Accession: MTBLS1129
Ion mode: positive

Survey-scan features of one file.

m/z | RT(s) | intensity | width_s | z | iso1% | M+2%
203.223 | 17 | 1.1e5 | 2 | 1 | 10 | -
129.137 | 17 | 3.7e4 | 2 | 1 | 8 | -
110.008 | 18 | 2.5e5 | 2 | - | - | -
128.019 | 18 | 1.7e5 | 2 | - | - | -
223.990 | 18 | 4.7e4 | 1 | - | - | -
123.040 | 18 | 4.7e4 | 2 | - | - | -
130.085 | 19 | 2.6e5 | 1 | 1 | 5 | -
147.112 | 19 | 6.4e4 | 1 | 1 | 7 | -
443.130 | 19 | 3.6e4 | 1 | - | - | -
207.051 | 20 | 2.2e5 | 1 | - | - | -
191.077 | 20 | 1.6e5 | 2 | 1 | 6 | -
223.026 | 20 | 1.4e5 | 1 | - | - | -
343.029 | 20 | 1.4e5 | 1 | - | - | -
359.003 | 20 | 1.0e5 | 2 | - | - | -
327.054 | 20 | 5.3e4 | 1 | - | - | -
562.969 | 20 | 5.2e4 | 1 | - | - | -
546.995 | 20 | 3.9e4 | 1 | - | - | -
122.924 | 20 | 1.4e5 | 1 | - | - | -
242.926 | 20 | 1.1e5 | 1 | - | - | -
478.840 | 20 | 1.1e5 | 1 | - | - | -
462.866 | 20 | 1.1e5 | 1 | - | - | -
394.878 | 20 | 9.1e4 | 1 | - | - | -
410.853 | 20 | 6.6e4 | 1 | - | - | -
190.911 | 20 | 6.3e4 | 1 | - | - | -
206.886 | 20 | 5.4e4 | 1 | - | - | -
446.893 | 20 | 5.2e4 | 1 | - | - | -
219.083 | 20 | 4.8e4 | 2 | - | - | -
494.813 | 20 | 4.6e4 | 1 | - | - | -
216.014 | 20 | 4.5e4 | 1 | - | - | -
546.830 | 20 | 4.2e4 | 1 | - | - | -
530.856 | 20 | 3.9e4 | 1 | - | - | -
614.816 | 20 | 3.5e4 | 1 | - | - | -
235.059 | 20 | 1.4e5 | 2 | - | - | -
258.900 | 20 | 1.2e5 | 1 | - | - | -
239.921 | 21 | 5.2e4 | 1 | - | - | -
296.069 | 21 | 1.6e5 | 1 | - | - | -
280.092 | 21 | 4.0e4 | 2 | - | - | -
104.106 | 21 | 1.2e6 | 2 | 1 | 4 | -
175.119 | 21 | 8.5e5 | 2 | 1 | 6 | -
203.054 | 21 | 3.6e5 | 2 | 1 | 5 | -
222.031 | 21 | 1.2e5 | 1 | - | - | -
206.056 | 21 | 9.5e4 | 1 | - | - | -
156.076 | 21 | 3.7e4 | 1 | - | - | -
184.074 | 22 | 1.2e6 | 1 | - | - | -
130.050 | 22 | 1.7e5 | 1 | 1 | 5 | -
162.113 | 22 | 6.0e5 | 2 | 1 | 5 | 1
219.047 | 22 | 6.1e4 | 2 | - | - | -
118.086 | 22 | 2.7e5 | 2 | 1 | 4 | -
98.984 | 22 | 2.7e5 | 2 | - | - | -
365.107 | 22 | 1.3e5 | 2 | 1 | 9 | -
381.082 | 22 | 6.6e4 | 2 | 1 | 11 | 7
178.143 | 22 | 4.4e4 | 1 | - | - | -
132.077 | 23 | 1.5e6 | 2 | 1 | 4 | -
449.081 | 23 | 1.1e5 | 2 | 1 | 12 | 7
465.056 | 23 | 9.0e4 | 2 | 1 | 13 | 14
90.053 | 23 | 7.1e4 | 2 | 1 | 3 | -
527.164 | 23 | 4.3e4 | 2 | 1 | 15 | 5
146.117 | 23 | 3.6e4 | 1 | - | - | -
134.119 | 23 | 5.6e5 | 2 | 1 | 5 | -
427.099 | 23 | 3.2e5 | 2 | 1 | 12 | 7
116.069 | 23 | 7.5e4 | 2 | 1 | 5 | -
102.091 | 23 | 6.7e4 | 2 | 1 | 5 | -
144.101 | 23 | 2.6e5 | 2 | 1 | 6 | -
160.133 | 24 | 1.3e5 | 1 | 1 | 8 | -
517.266 | 24 | 5.6e4 | 1 | 1 | 22 | -
192.159 | 24 | 4.1e4 | 2 | 1 | 9 | -
204.123 | 25 | 1.7e5 | 2 | 1 | 8 | -
203.053 | 25 | 5.0e4 | 4 | - | - | -
177.957 | 26 | 1.0e5 | 9 | 1 | 2 | -
84.959 | 31 | 9.6e5 | 1 | - | - | -
298.044 | 31 | 1.0e5 | 1 | - | - | -
316.055 | 31 | 3.5e4 | 1 | - | - | -
112.050 | 33 | 5.7e4 | 2 | - | - | -
113.035 | 33 | 5.0e4 | 1 | - | - | -
192.159 | 33 | 3.4e4 | 2 | 1 | 10 | -
169.035 | 33 | 2.2e5 | 2 | - | - | -
219.017 | 33 | 1.2e5 | 2 | 1 | 6 | -
174.992 | 33 | 1.2e5 | 3 | 1 | 3 | -
204.123 | 34 | 2.1e5 | 2 | 1 | 8 | -
123.056 | 34 | 1.3e6 | 2 | 1 | 4 | -
133.031 | 35 | 1.3e5 | 3 | - | - | -
150.059 | 35 | 5.7e4 | 3 | 1 | 5 | -
159.027 | 36 | 1.7e5 | 3 | 1 | 5 | -
137.047 | 36 | 3.1e6 | 3 | 1 | 7 | -
220.999 | 36 | 1.2e5 | 3 | 1 | 7 | -
119.035 | 36 | 7.2e4 | 3 | - | - | -
137.318 | 36 | 6.1e4 | 2 | - | - | -
236.992 | 41 | 4.4e4 | 4 | 1 | 8 | -
153.041 | 41 | 7.3e5 | 3 | - | - | -
136.014 | 41 | 3.9e4 | 3 | - | - | -
348.069 | 41 | 6.5e4 | 4 | 1 | 10 | 3
202.180 | 46 | 5.0e5 | 5 | 1 | 9 | 1
152.056 | 50 | 4.9e4 | 8 | - | - | -
329.027 | 50 | 8.9e4 | 6 | 1 | 11 | -
113.034 | 50 | 3.4e4 | 6 | - | - | -
267.059 | 51 | 2.0e5 | 4 | 1 | 8 | -
182.081 | 52 | 2.3e5 | 4 | 1 | 8 | 1
119.048 | 52 | 1.3e5 | 4 | 1 | 6 | -
147.044 | 52 | 9.9e4 | 4 | 1 | 8 | -
91.054 | 52 | 3.5e4 | 4 | 1 | 7 | -
136.076 | 52 | 3.5e5 | 4 | 1 | 7 | -
165.054 | 52 | 2.6e5 | 4 | 1 | 8 | -
123.044 | 52 | 1.4e5 | 4 | 1 | 6 | 1
95.049 | 52 | 3.6e4 | 4 | 1 | 6 | -
132.102 | 60 | 7.4e4 | 3 | 1 | 6 | -
216.056 | 60 | 6.1e4 | 4 | - | - | -
86.096 | 61 | 4.0e4 | 2 | 1 | 6 | -
214.919 | 61 | 1.0e6 | 1 | 1 | 0 | -
84.959 | 61 | 9.6e5 | 1 | - | - | -
298.044 | 61 | 1.0e5 | 2 | - | - | -
307.084 | 63 | 2.0e5 | 4 | 2 | 21 | -
326.057 | 63 | 6.8e4 | 4 | 2 | 22 | -
152.058 | 88 | 4.8e5 | 5 | - | - | -
306.081 | 88 | 7.1e4 | 7 | - | - | -
574.162 | 88 | 6.8e4 | 5 | 1 | 21 | -
284.099 | 88 | 6.8e4 | 5 | 1 | 11 | -
137.047 | 89 | 1.2e6 | 6 | 1 | 4 | -
307.045 | 89 | 9.8e4 | 10 | - | - | -
559.150 | 89 | 5.1e5 | 5 | 1 | 18 | 3
291.070 | 89 | 4.4e5 | 8 | 1 | 9 | 1
353.041 | 89 | 5.2e4 | 6 | 1 | 13 | -
220.999 | 89 | 3.5e4 | 6 | - | - | -
84.960 | 91 | 9.0e5 | 1 | - | - | -
214.920 | 91 | 8.8e5 | 1 | - | - | -
238.886 | 91 | 9.4e4 | 3 | - | - | -
298.045 | 91 | 9.1e4 | 1 | - | - | -
241.981 | 91 | 3.5e4 | 2 | - | - | -
214.090 | 92 | 6.5e4 | 89 | - | - | -
173.078 | 100 | 9.0e4 | 5 | 1 | 5 | 1
143.998 | 104 | 1.1e5 | 22 | 1 | 3 | -
137.045 | 106 | 7.2e4 | 4 | 1 | 5 | -
275.073 | 106 | 4.5e4 | 3 | 1 | 10 | -
188.066 | 107 | 5.5e4 | 3 | 1 | 8 | 1
275.077 | 107 | 4.6e4 | 4 | 1 | 10 | -
120.082 | 114 | 2.7e6 | 3 | 1 | 11 | -
149.060 | 114 | 3.8e4 | 3 | 1 | 9 | -
103.055 | 114 | 5.9e5 | 3 | 1 | 6 | -
166.086 | 114 | 5.3e5 | 3 | 1 | 8 | 1
95.050 | 114 | 6.9e4 | 3 | 1 | 5 | -
250.038 | 114 | 6.1e4 | 3 | - | - | -
118.066 | 114 | 5.9e4 | 3 | - | - | -
120.336 | 114 | 5.1e4 | 2 | - | - | -
369.111 | 114 | 4.3e4 | 2 | 1 | 17 | -
320.097 | 116 | 2.3e5 | 2 | 1 | 10 | -
488.235 | 118 | 7.8e4 | 2 | 1 | 17 | 3
265.080 | 119 | 5.2e4 | 2 | 1 | 11 | -
214.919 | 121 | 1.0e6 | 1 | 1 | 4 | -
84.959 | 121 | 9.3e5 | 1 | - | - | -
344.879 | 121 | 1.8e5 | 2 | - | - | -
232.929 | 121 | 1.1e5 | 1 | - | - | -
427.226 | 122 | 3.8e5 | 2 | 2 | 37 | -
315.678 | 122 | 4.5e4 | 2 | 2 | 32 | -
358.696 | 124 | 6.7e4 | 2 | 2 | 30 | -
295.130 | 124 | 4.9e4 | 2 | - | - | -
427.141 | 125 | 1.9e5 | 2 | 1 | 16 | 4
405.162 | 125 | 4.0e4 | 3 | 1 | 18 | -
172.073 | 126 | 6.2e5 | 2 | 1 | 5 | -
128.047 | 126 | 1.5e5 | 2 | - | - | -
217.107 | 127 | 1.0e6 | 2 | 1 | 6 | 1
220.117 | 127 | 4.1e4 | 2 | 1 | 9 | -
230.141 | 128 | 7.4e4 | 2 | - | - | -
384.115 | 128 | 5.9e4 | 2 | 1 | 12 | -
307.504 | 129 | 4.6e4 | 2 | 3 | 46 | -
297.170 | 133 | 2.2e5 | 2 | 2 | 30 | -
232.157 | 133 | 7.2e4 | 2 | 1 | 11 | -
384.188 | 134 | 8.1e4 | 3 | 2 | 36 | -
365.213 | 134 | 9.9e5 | 2 | 2 | 32 | -
517.260 | 134 | 1.3e5 | 2 | 1 | 19 | 3
384.184 | 134 | 7.8e4 | 3 | 2 | 37 | -
729.412 | 134 | 6.4e4 | 2 | 1 | 31 | 7
630.347 | 134 | 4.4e4 | 2 | 1 | 26 | -
302.196 | 134 | 8.4e4 | 2 | 1 | 14 | -
391.231 | 136 | 2.0e5 | 2 | 3 | 56 | -
476.756 | 136 | 3.6e4 | 2 | 2 | 48 | -
261.133 | 138 | 1.8e6 | 3 | - | - | -
239.149 | 138 | 1.5e5 | 2 | 1 | 9 | 1
277.103 | 138 | 4.7e4 | 2 | - | - | -
261.130 | 138 | 1.7e6 | 2 | 1 | 8 | 1
348.176 | 140 | 3.7e4 | 2 | - | - | -
485.358 | 140 | 3.8e4 | 2 | 1 | 23 | -
188.071 | 140 | 1.7e6 | 2 | 1 | 10 | 1
146.062 | 140 | 2.8e5 | 2 | 1 | 8 | -
144.081 | 140 | 1.5e5 | 2 | 1 | 8 | -
118.066 | 140 | 1.4e5 | 2 | 1 | 6 | -
205.098 | 140 | 6.6e4 | 2 | 1 | 11 | -
170.060 | 140 | 5.8e4 | 2 | 1 | 10 | -
159.092 | 140 | 4.0e4 | 2 | - | - | -
143.074 | 140 | 3.6e4 | 1 | - | - | -
534.291 | 143 | 6.2e4 | 2 | 3 | 82 | -
143.997 | 144 | 5.9e4 | 40 | - | - | -
442.558 | 145 | 4.3e4 | 2 | 3 | 71 | -
305.158 | 146 | 2.1e6 | 2 | 1 | 9 | 1
283.175 | 146 | 5.8e5 | 2 | 1 | 9 | 1
321.129 | 146 | 8.4e4 | 2 | 1 | 10 | 5
300.202 | 146 | 5.3e4 | 2 | 1 | 13 | -
305.473 | 146 | 4.0e4 | 2 | - | - | -
161.065 | 146 | 3.7e4 | 2 | 2 | 14 | -
686.315 | 147 | 5.0e4 | 2 | - | - | -
434.876 | 148 | 4.9e4 | 2 | 3 | 68 | -
458.555 | 149 | 8.9e4 | 2 | 3 | 69 | -
687.324 | 149 | 4.0e4 | 2 | 2 | 57 | -
520.243 | 150 | 3.9e4 | 3 | 3 | 70 | -
465.233 | 150 | 4.2e4 | 2 | 1 | 21 | -
214.919 | 151 | 1.0e6 | 1 | 1 | 4 | -
84.959 | 151 | 9.2e5 | 1 | - | - | -
232.930 | 151 | 9.9e4 | 1 | - | - | -
298.044 | 151 | 6.2e4 | 1 | - | - | -
279.094 | 151 | 5.8e4 | 1 | 1 | 13 | -
241.980 | 151 | 3.6e4 | 2 | - | - | -
510.585 | 152 | 1.3e6 | 2 | 3 | 78 | -
765.369 | 152 | 1.8e5 | 2 | 2 | 78 | -
523.234 | 152 | 1.5e5 | 2 | 3 | 71 | -
392.929 | 152 | 8.4e4 | 2 | - | - | -
393.179 | 152 | 3.9e4 | 2 | - | - | -
396.876 | 153 | 8.8e4 | 2 | 3 | 61 | -
396.872 | 153 | 8.6e4 | 3 | 3 | 63 | -
349.184 | 154 | 1.3e6 | 2 | 1 | 10 | 1
327.201 | 154 | 5.4e5 | 3 | 1 | 11 | 2
344.227 | 154 | 3.2e5 | 2 | 1 | 11 | 2
365.158 | 154 | 6.9e4 | 2 | 1 | 14 | 7
481.224 | 154 | 4.1e4 | 2 | 2 | 42 | -
547.760 | 154 | 1.5e5 | 2 | 2 | 47 | -
378.160 | 154 | 4.5e4 | 2 | 3 | 55 | -
583.277 | 156 | 7.9e4 | 2 | 2 | 58 | -
709.937 | 156 | 3.4e4 | 2 | - | - | -
652.804 | 157 | 2.0e5 | 2 | 2 | 61 | -
316.212 | 157 | 1.5e5 | 2 | 1 | 14 | 2
448.188 | 157 | 4.6e4 | 2 | 3 | 61 | -
383.899 | 158 | 7.7e4 | 2 | 3 | 59 | -
575.342 | 158 | 4.5e4 | 2 | 2 | 59 | -
725.401 | 158 | 5.2e4 | 2 | 2 | 76 | -
483.940 | 159 | 5.6e4 | 2 | 3 | 80 | -
363.206 | 159 | 5.5e4 | 2 | 2 | 32 | -
363.455 | 159 | 4.1e4 | 2 | - | - | -
393.209 | 160 | 4.6e5 | 2 | 1 | 12 | 2
388.253 | 160 | 3.2e5 | 2 | 1 | 12 | 2
371.228 | 160 | 1.7e5 | 2 | 1 | 12 | 2
687.318 | 161 | 6.3e4 | 2 | 2 | 67 | -
543.616 | 161 | 3.4e5 | 2 | 3 | 87 | -
417.453 | 161 | 6.9e4 | 2 | 2 | 45 | -
417.703 | 161 | 5.9e4 | 2 | - | - | -
814.918 | 161 | 5.0e4 | 2 | 2 | 78 | -
556.265 | 161 | 4.3e4 | 2 | 3 | 91 | -
541.286 | 162 | 4.0e4 | 2 | 2 | 48 | -
394.873 | 164 | 4.5e4 | 2 | 3 | 57 | -
413.883 | 165 | 8.3e4 | 2 | 3 | 56 | -
447.565 | 165 | 6.0e4 | 2 | 3 | 64 | -
432.280 | 165 | 1.7e5 | 2 | 1 | 15 | 2
437.235 | 165 | 1.5e5 | 2 | 1 | 14 | -
415.253 | 165 | 3.9e4 | 2 | - | - | -
397.227 | 167 | 2.1e5 | 2 | 2 | 33 | -
248.223 | 167 | 7.0e4 | 3 | - | - | -
314.069 | 168 | 2.2e5 | 2 | 1 | 11 | -
292.086 | 168 | 3.5e4 | 2 | 1 | 13 | -
578.307 | 169 | 5.8e5 | 2 | 3 | 98 | -
433.982 | 169 | 2.3e5 | 2 | 2 | 45 | -
434.236 | 169 | 2.2e5 | 2 | 1 | 1 | -
469.260 | 169 | 8.6e4 | 2 | 1 | 13 | -
590.956 | 169 | 6.6e4 | 2 | 3 | 95 | -
866.950 | 169 | 5.4e4 | 2 | 2 | 95 | -
429.729 | 169 | 9.6e4 | 2 | - | - | -
443.470 | 169 | 6.6e4 | 2 | 2 | 46 | -
443.720 | 169 | 6.3e4 | 2 | 1 | 4 | -
429.479 | 170 | 9.8e4 | 3 | 2 | 48 | -
476.306 | 170 | 7.0e4 | 2 | 1 | 17 | -
481.261 | 170 | 5.2e4 | 2 | 1 | 16 | -
469.501 | 172 | 2.9e5 | 2 | 2 | 50 | -
625.662 | 172 | 1.2e5 | 2 | 3 | 113 | -
470.254 | 172 | 5.9e4 | 2 | - | - | -
393.204 | 173 | 1.2e6 | 2 | 2 | 36 | -
393.455 | 173 | 9.9e5 | 2 | 1 | 1 | -
523.933 | 173 | 5.4e5 | 2 | 3 | 90 | -
469.750 | 173 | 3.0e5 | 2 | 1 | 2 | -
520.803 | 173 | 1.4e5 | 2 | 2 | 48 | -
393.955 | 173 | 1.1e5 | 2 | - | - | -
785.393 | 173 | 8.6e4 | 2 | 2 | 83 | -
402.687 | 173 | 8.2e4 | 2 | 2 | 39 | -
474.910 | 173 | 6.7e4 | 2 | 3 | 84 | -
402.941 | 173 | 6.6e4 | 2 | - | - | -
536.582 | 173 | 6.0e4 | 2 | 3 | 95 | -
471.259 | 176 | 4.4e4 | 2 | - | - | -
532.618 | 176 | 8.5e4 | 2 | 3 | 82 | -
460.860 | 177 | 5.0e4 | 2 | 3 | 74 | -
448.214 | 177 | 5.2e5 | 2 | 3 | 65 | -
671.813 | 177 | 1.3e5 | 2 | 2 | 72 | -
345.900 | 177 | 4.0e4 | 2 | 2 | 28 | -
498.023 | 179 | 3.7e4 | 2 | - | - | -
459.232 | 179 | 9.0e4 | 2 | 2 | 52 | -
459.482 | 179 | 8.9e4 | 2 | 1 | 2 | -
214.919 | 181 | 1.0e6 | 1 | 1 | 4 | -
84.959 | 181 | 8.7e5 | 1 | - | - | -
186.924 | 181 | 2.0e5 | 2 | - | - | -
344.879 | 181 | 1.9e5 | 1 | - | - | -
298.044 | 181 | 5.5e4 | 2 | - | - | -
258.215 | 184 | 1.2e5 | 1 | 2 | 25 | -
515.419 | 184 | 7.1e4 | 2 | 1 | 27 | -
721.346 | 185 | 4.5e4 | 2 | 2 | 76 | -
481.234 | 185 | 1.6e5 | 2 | 3 | 73 | -
627.648 | 185 | 3.9e4 | 2 | 1 | 18 | -
423.575 | 186 | 1.9e5 | 2 | 3 | 64 | -
634.856 | 186 | 6.3e4 | 2 | 2 | 62 | -
547.806 | 186 | 3.5e4 | 3 | 2 | 87 | -
548.053 | 187 | 4.5e4 | 2 | - | - | -
547.799 | 187 | 3.6e4 | 3 | 2 | 86 | -
470.761 | 187 | 4.4e5 | 2 | 2 | 48 | -
326.826 | 187 | 4.5e4 | 2 | 3 | 54 | -
713.687 | 189 | 1.7e5 | 2 | 3 | 117 | -
545.254 | 189 | 3.9e4 | 2 | 1 | 7 | -
545.005 | 189 | 3.5e4 | 2 | 2 | 72 | -
182.191 | 190 | 2.1e5 | 2 | 1 | 10 | -
576.326 | 194 | 1.5e5 | 2 | - | - | -
576.071 | 194 | 9.4e4 | 2 | 2 | 99 | -
576.826 | 194 | 3.9e4 | 2 | - | - | -
466.267 | 195 | 6.6e4 | 2 | 2 | 49 | -
97.992 | 197 | 4.5e4 | 125 | - | - | -
566.326 | 200 | 3.8e4 | 2 | 2 | 64 | -
536.280 | 201 | 5.7e4 | 2 | 2 | 57 | -
654.344 | 205 | 5.6e4 | 2 | - | - | -
654.143 | 205 | 5.5e4 | 2 | 1 | 5 | -
654.543 | 205 | 3.5e4 | 2 | - | - | -
545.292 | 206 | 3.6e4 | 3 | 3 | 67 | -
638.014 | 207 | 6.2e4 | 2 | 3 | 102 | -
522.809 | 208 | 2.1e5 | 2 | 2 | 55 | -
648.743 | 208 | 4.7e4 | 2 | - | - | -
648.544 | 208 | 4.9e4 | 2 | 1 | 5 | -
214.919 | 211 | 9.1e5 | 1 | 1 | 4 | -
84.960 | 211 | 7.9e5 | 1 | - | - | -
344.879 | 211 | 1.7e5 | 1 | - | - | -
622.929 | 212 | 8.5e4 | 3 | - | - | -
622.920 | 212 | 8.3e4 | 2 | - | - | -
623.124 | 212 | 8.0e4 | 2 | - | - | -
622.726 | 212 | 5.2e4 | 2 | 1 | 18 | -
623.328 | 212 | 4.5e4 | 2 | - | - | -
778.403 | 212 | 4.2e4 | 2 | 2 | 53 | -
778.654 | 212 | 3.9e4 | 2 | - | - | -
218.212 | 213 | 9.0e4 | 2 | 1 | 11 | -
712.052 | 213 | 3.8e4 | 2 | 3 | 107 | -
678.576 | 214 | 3.5e4 | 2 | 1 | 6 | -
779.402 | 214 | 5.7e4 | 2 | 3 | 117 | -
233.080 | 217 | 1.3e5 | 3 | 1 | 10 | -
646.576 | 218 | 5.6e4 | 2 | 2 | 43 | -
646.326 | 218 | 3.8e4 | 2 | 2 | 112 | -
736.402 | 219 | 4.6e4 | 2 | 2 | 53 | -
788.931 | 219 | 8.0e4 | 2 | 2 | 51 | -
789.185 | 219 | 7.5e4 | 2 | 1 | 3 | -
788.680 | 219 | 4.2e4 | 2 | 1 | 47 | -
736.647 | 219 | 4.0e4 | 3 | - | - | -
761.913 | 227 | 3.9e4 | 3 | - | - | -
914.097 | 227 | 3.8e4 | 2 | - | - | -
214.919 | 241 | 9.1e5 | 1 | 1 | 4 | -
84.959 | 241 | 8.4e5 | 1 | - | - | -
232.929 | 241 | 8.5e4 | 1 | - | - | -
298.044 | 241 | 4.3e4 | 1 | - | - | -
246.244 | 256 | 1.3e5 | 2 | 1 | 12 | -
435.167 | 257 | 1.4e5 | 3 | 1 | 17 | 47
187.126 | 257 | 7.7e4 | 3 | 1 | 9 | 4
261.107 | 259 | 4.4e4 | 3 | 1 | 13 | -
261.110 | 259 | 4.4e4 | 4 | 1 | 13 | -
430.297 | 263 | 3.6e4 | 2 | 1 | 26 | -
412.285 | 263 | 5.0e4 | 2 | 1 | 25 | -
261.110 | 264 | 1.3e5 | 2 | 1 | 11 | -
214.919 | 271 | 9.0e5 | 1 | - | - | -
84.959 | 271 | 8.6e5 | 1 | - | - | -
298.044 | 271 | 3.8e4 | 1 | - | - | -
158.154 | 279 | 1.1e5 | 3 | 1 | 8 | -
225.195 | 283 | 4.4e4 | 3 | - | - | -
275.277 | 294 | 5.2e4 | 2 | 1 | 9 | -
414.299 | 294 | 4.0e4 | 3 | 1 | 26 | 5
230.246 | 295 | 5.0e4 | 3 | 1 | 15 | -
290.271 | 297 | 8.8e4 | 2 | 1 | 15 | 2
214.919 | 301 | 9.3e5 | 1 | - | - | -
84.959 | 301 | 8.4e5 | 1 | - | - | -
344.879 | 301 | 1.7e5 | 2 | - | - | -
232.929 | 301 | 8.4e4 | 1 | - | - | -
279.094 | 301 | 4.1e4 | 1 | 1 | 19 | -
125.987 | 301 | 1.8e5 | 114 | - | - | -
200.236 | 303 | 9.2e4 | 3 | 1 | 14 | -
142.976 | 304 | 3.7e4 | 219 | - | - | -
491.232 | 306 | 4.0e4 | 2 | 1 | 22 | 49
242.285 | 307 | 2.1e5 | 3 | 1 | 13 | -
280.263 | 319 | 9.0e4 | 3 | 1 | 18 | -
387.322 | 320 | 4.8e4 | 2 | 1 | 20 | 3
286.276 | 324 | 4.5e4 | 3 | 1 | 16 | -
475.221 | 327 | 1.0e5 | 3 | 1 | 19 | 8
459.246 | 327 | 4.5e5 | 3 | 1 | 19 | 3
413.337 | 329 | 6.3e4 | 3 | 1 | 21 | 3
302.305 | 330 | 3.8e4 | 3 | 1 | 16 | -
214.919 | 331 | 8.7e5 | 2 | 1 | 4 | -
84.959 | 331 | 7.8e5 | 1 | - | - | -
344.879 | 331 | 1.6e5 | 1 | - | - | -
279.096 | 331 | 4.4e4 | 1 | 1 | 14 | -
359.239 | 337 | 7.2e4 | 3 | 1 | 15 | 3
354.284 | 337 | 8.9e4 | 3 | 1 | 15 | -
337.105 | 337 | 1.0e6 | 3 | 1 | 13 | 1
468.306 | 338 | 4.7e4 | 3 | 1 | 21 | 3
282.281 | 343 | 6.7e5 | 3 | 1 | 15 | 2
300.291 | 343 | 6.1e4 | 3 | 1 | 19 | 2
289.139 | 344 | 5.8e4 | 3 | 1 | 14 | -
289.143 | 345 | 5.9e4 | 2 | - | - | -
374.317 | 346 | 5.8e4 | 3 | 1 | 23 | 3
